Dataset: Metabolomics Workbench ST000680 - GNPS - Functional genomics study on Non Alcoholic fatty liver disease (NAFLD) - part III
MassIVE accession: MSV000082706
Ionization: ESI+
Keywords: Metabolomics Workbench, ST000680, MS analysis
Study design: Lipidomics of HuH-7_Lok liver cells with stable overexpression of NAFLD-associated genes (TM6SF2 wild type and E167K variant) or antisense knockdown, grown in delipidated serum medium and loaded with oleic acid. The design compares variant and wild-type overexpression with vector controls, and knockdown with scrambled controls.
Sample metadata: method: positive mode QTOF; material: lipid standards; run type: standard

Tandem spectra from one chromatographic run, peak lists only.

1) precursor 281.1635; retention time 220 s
**s [30-100%]** 149.022, 150.026, 151.028, 281.164
**m [5-30%]** 206.088, 207.090
**w [0-5%]** 121.027, 122.033, 123.034, 205.086

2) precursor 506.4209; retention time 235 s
**s [30-100%]** 88.112, 489.319, 506.418
**m [5-30%]** 116.141, 315.175, 321.121, 377.186, 433.248
**w [0-5%]** 59.064, 116.109, 149.028, 157.128, 265.057, 299.043, 425.990, 433.271, 465.182, 497.361, 497.876, 504.783

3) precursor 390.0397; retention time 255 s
**s [30-100%]** 149.023, 349.056, 355.274, 372.313, 373.321
**m [5-30%]** 113.134, 129.055, 167.030, 261.143, 279.154, 372.326
**w [0-5%]** 83.050, 130.060, 167.038

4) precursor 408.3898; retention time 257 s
**s [30-100%]** 149.023, 391.284
**m [5-30%]** 167.033, 279.158
**w [0-5%]** 71.087, 113.132, 261.149, 408.394

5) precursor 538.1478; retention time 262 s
**s [30-100%]** 207.031, 223.062, 281.050, 521.115, 538.145
**m [5-30%]** 297.081, 299.061, 503.105
**w [0-5%]** 191.000, 480.271

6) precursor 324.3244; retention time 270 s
**s [30-100%]** 324.325
**m [5-30%]** 149.023, 205.085, 279.159
**w [0-5%]** 86.097, 242.245, 279.093, 289.177, 307.246

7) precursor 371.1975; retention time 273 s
**s [30-100%]** 59.063, 129.054, 259.191, 371.196
**m [5-30%]** 57.073, 71.088, 101.060, 111.044, 147.066, 241.179, 268.975
**w [0-5%]** 55.055, 83.049, 88.113, 166.956, 244.929, 308.963

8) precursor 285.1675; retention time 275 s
**s [30-100%]** 285.168
**m [5-30%]** 142.085, 155.032, 181.016, 184.094, 201.125, 229.101, 267.194, 267.212, 268.186
**w [0-5%]** 59.063, 88.116, 89.118, 98.976, 100.037, 100.048, 116.954, 149.132, 164.918, 173.043, 183.950, 197.069, 197.091, 197.123, 225.048, 225.153, 227.002, 240.967

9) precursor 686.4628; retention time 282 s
**s [30-100%]** 279.159, 391.283
**m [5-30%]** 149.022, 167.033, 205.083, 686.454
**w [0-5%]** 113.134, 261.148, 408.311

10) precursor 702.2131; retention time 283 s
**s [30-100%]** 355.069, 371.101, 429.088, 445.120, 702.213
**m [5-30%]** 223.063, 266.998, 281.051, 297.082, 341.017, 667.177
**w [0-5%]** 147.066, 149.044, 207.031, 315.093, 463.129, 503.107, 519.137, 651.147, 685.190

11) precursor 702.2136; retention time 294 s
**s [30-100%]** 355.069, 371.101, 445.119, 702.213
**m [5-30%]** 223.063, 266.998, 281.050, 297.083, 341.018, 429.090, 667.171
**w [0-5%]** 73.046, 149.042, 207.034, 315.094, 389.106, 503.104, 519.127, 519.151, 667.202, 685.191

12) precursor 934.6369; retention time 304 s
**s [30-100%]** 934.638
**m [5-30%]** 527.299, 637.301, 693.361, 731.414, 749.424, 805.488
**w [0-5%]** 415.174, 471.236, 563.224, 581.237, 583.357, 619.292, 639.422, 675.352, 787.482, 843.541, 861.551, 899.596, 917.608

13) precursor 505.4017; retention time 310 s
**s [30-100%]** 505.397
**m [5-30%]** 59.063
**w [0-5%]** 115.087, 392.291, 496.866

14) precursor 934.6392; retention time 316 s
**s [30-100%]** 934.637
**m [5-30%]** 527.299, 637.299, 693.364, 731.415, 749.424, 805.486
**w [0-5%]** 415.173, 471.237, 563.226, 581.235, 583.368, 619.292, 639.427, 675.353, 787.479, 843.530, 861.548, 899.602, 917.606

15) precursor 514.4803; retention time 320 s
**s [30-100%]** 88.112, 514.480
**m [5-30%]** 212.229, 212.235, 247.136, 354.322, 396.320, 413.264, 413.278, 497.380
**w [0-5%]** 102.126, 115.050, 133.081, 171.034, 479.375, 497.410

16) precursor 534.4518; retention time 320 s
**s [30-100%]** 88.113, 363.170, 397.049, 517.322, 517.340
**m [5-30%]** 129.057, 143.120, 233.188, 251.045, 307.122, 419.235, 475.298, 517.239

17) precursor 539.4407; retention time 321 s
**s [30-100%]** 88.112, 539.447
**m [5-30%]** 59.063, 88.125, 105.028, 191.108, 261.108, 522.395, 522.404, 522.435
**w [0-5%]** 163.109, 189.087, 251.091, 282.053, 452.391, 497.275

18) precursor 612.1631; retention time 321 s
**s [30-100%]** 281.048, 297.080, 355.069, 612.164
**m [5-30%]** 207.032, 223.066, 299.061, 371.102, 373.079, 595.111, 595.135, 595.151
**w [0-5%]** 266.996, 487.063, 489.071, 505.925

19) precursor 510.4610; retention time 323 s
**s [30-100%]** 510.464
**m [5-30%]** 59.062, 469.333
**w [0-5%]** 182.118, 184.069, 223.095, 452.409, 493.378, 493.411, 493.457

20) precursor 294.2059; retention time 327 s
**s [30-100%]** 161.096, 203.105, 221.120, 277.177, 294.208
**m [5-30%]** 151.106, 175.108, 235.167, 238.138, 277.211, 277.236
**w [0-5%]** 57.076, 88.116, 102.128, 147.117, 151.047, 157.046, 159.114, 173.979, 179.114, 183.120, 193.121, 211.100, 219.149, 252.170, 252.182, 276.203, 277.131

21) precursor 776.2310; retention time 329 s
**s [30-100%]** 371.101, 776.233
**m [5-30%]** 281.051, 341.016, 355.070, 429.088, 445.120, 503.107, 741.192
**w [0-5%]** 147.064, 207.032, 221.085, 223.063, 266.999, 297.083, 389.112, 415.038, 519.139, 725.164

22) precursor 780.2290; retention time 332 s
**s [30-100%]** 780.228
**m [5-30%]** 357.069, 372.102, 373.098, 431.083, 447.119, 745.185
**w [0-5%]** 268.996, 281.054, 282.052, 283.048, 343.018, 345.013, 355.070, 356.072, 358.068, 359.068, 371.100, 374.098, 375.099, 430.087, 432.080, 433.079, 448.124, 449.114, 505.104, 506.111, 507.109

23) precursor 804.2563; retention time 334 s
**s [30-100%]** 413.265, 414.269, 804.252
**w [0-5%]** 371.125

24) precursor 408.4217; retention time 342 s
**s [30-100%]** 149.022, 391.287
**m [5-30%]** 167.032, 261.152, 279.159, 326.344, 408.418
**w [0-5%]** 113.130, 121.030

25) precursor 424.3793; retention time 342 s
**s [30-100%]** 172.098, 239.141, 407.260, 407.353

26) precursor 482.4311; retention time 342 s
**s [30-100%]** 482.429
**m [5-30%]** 59.063, 212.120, 264.272, 441.290, 441.314, 465.411
**w [0-5%]** 109.062, 165.084, 414.289, 465.384

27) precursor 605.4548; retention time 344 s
**s [30-100%]** 605.451
**w [0-5%]** 59.064

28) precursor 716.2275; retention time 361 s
**s [30-100%]** 429.087, 716.225
**m [5-30%]** 184.069, 281.057, 341.027, 355.072, 371.097, 371.116, 445.124, 611.924, 667.155, 681.180, 681.197
**w [0-5%]** 184.081, 185.065, 266.993, 341.009, 634.338, 656.264

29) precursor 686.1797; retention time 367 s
**s [30-100%]** 355.070, 371.100, 686.182
**m [5-30%]** 223.063, 281.051, 297.082, 391.282, 429.089
**w [0-5%]** 149.024, 205.087, 207.031, 266.998, 279.157, 341.017, 373.079, 651.512, 669.154

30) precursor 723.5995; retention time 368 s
**s [30-100%]** 723.597
**m [5-30%]** 540.534, 664.519
**w [0-5%]** 510.517, 516.507, 534.517, 706.484, 717.596

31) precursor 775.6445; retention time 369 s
**s [30-100%]** 717.589
**m [5-30%]** 184.073, 775.641

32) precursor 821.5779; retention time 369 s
**s [30-100%]** 739.569, 821.570
**m [5-30%]** 556.508, 680.496

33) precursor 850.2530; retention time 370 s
**s [30-100%]** 355.069, 850.249
**m [5-30%]** 281.049, 341.016, 371.100, 429.086, 445.118, 503.102, 815.212
**w [0-5%]** 207.032, 221.083, 223.063, 266.997, 297.082, 389.113, 415.035, 463.130, 519.137, 577.122, 593.155, 799.181

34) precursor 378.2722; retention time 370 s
**s [30-100%]** 162.945, 264.270, 378.277
**m [5-30%]** 100.110, 100.117, 361.340, 369.265, 369.283

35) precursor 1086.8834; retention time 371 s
**s [30-100%]** 717.586, 739.573, 1086.876
**m [5-30%]** 184.074, 680.496, 680.515, 740.576, 740.598
**w [0-5%]** 556.504, 681.496, 718.600, 728.574, 900.679

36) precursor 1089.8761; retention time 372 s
**s [30-100%]** 739.573, 1089.889
**m [5-30%]** 556.509, 680.505, 723.588, 723.615, 723.635, 740.567, 741.583
**w [0-5%]** 740.550, 740.597, 741.552

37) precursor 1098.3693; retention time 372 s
**s [30-100%]** 739.569, 740.576, 1098.364
**m [5-30%]** 556.507, 680.502, 681.494
**w [0-5%]** 1094.875

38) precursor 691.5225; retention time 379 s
**s [30-100%]** 413.265
**m [5-30%]** 88.113, 301.140

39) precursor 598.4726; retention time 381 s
**s [30-100%]** 479.371, 563.460, 581.465
**m [5-30%]** 57.073, 165.090, 180.108, 207.100, 208.103, 209.079, 209.112, 225.110, 226.112, 227.083, 227.131, 291.154, 292.162, 293.158, 309.173, 310.172, 310.203, 311.175, 479.397, 535.461, 562.452, 563.422, 580.456
**w [0-5%]** 179.106, 227.116

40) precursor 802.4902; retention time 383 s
**s [30-100%]** 802.498
**m [5-30%]** 445.192, 532.240, 715.447
**w [0-5%]** 223.973, 580.563, 742.593, 767.602

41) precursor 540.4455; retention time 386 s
**s [30-100%]** 523.421, 540.438
**m [5-30%]** 59.063, 165.091, 253.101, 261.104, 262.156, 271.119, 505.478
**w [0-5%]** 372.978, 373.220, 523.389

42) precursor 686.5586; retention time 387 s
**s [30-100%]** 279.157, 391.284, 523.473, 686.555
**m [5-30%]** 149.023, 167.032, 185.078, 205.085, 261.149, 408.310, 413.290, 427.302, 441.318, 537.485
**w [0-5%]** 113.131, 285.246, 313.272, 669.523

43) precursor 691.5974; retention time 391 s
**s [30-100%]** 413.266
**m [5-30%]** 301.141, 691.597
**w [0-5%]** 88.113

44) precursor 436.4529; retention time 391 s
**s [30-100%]** 354.379, 436.450
**m [5-30%]** 149.023, 377.119, 391.289, 419.318
**w [0-5%]** 55.068, 113.129, 261.042, 377.150

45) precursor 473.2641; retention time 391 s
**s [30-100%]** 59.063, 59.072, 413.263

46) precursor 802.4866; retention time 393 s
**s [30-100%]** 715.463, 802.495
**m [5-30%]** 445.205, 532.229
**w [0-5%]** 281.040, 413.254, 532.195, 579.537

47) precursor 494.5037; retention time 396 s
**s [30-100%]** 59.063, 102.129, 476.228
**m [5-30%]** 103.085, 103.135, 167.989, 224.165, 277.210, 293.203, 295.208, 325.232, 477.277, 477.403, 477.425
**w [0-5%]** 103.128, 104.078, 167.995, 182.120, 295.228, 477.383

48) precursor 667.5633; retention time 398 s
**s [30-100%]** 667.564
**m [5-30%]** 59.064, 88.113
**w [0-5%]** 89.119, 580.493, 625.297, 650.511

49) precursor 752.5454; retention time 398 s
**s [30-100%]** 579.532, 752.540
**m [5-30%]** 474.397, 580.539
**w [0-5%]** 579.589, 692.147

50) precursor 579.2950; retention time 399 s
**s [30-100%]** 301.141
**m [5-30%]** 579.294

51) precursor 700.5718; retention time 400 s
**s [30-100%]** 537.485, 580.537, 602.517, 700.567
**m [5-30%]** 185.076, 413.287, 427.297, 427.316, 441.327, 455.348, 523.480, 551.509, 580.551
**w [0-5%]** 129.058, 313.273, 441.304, 537.547
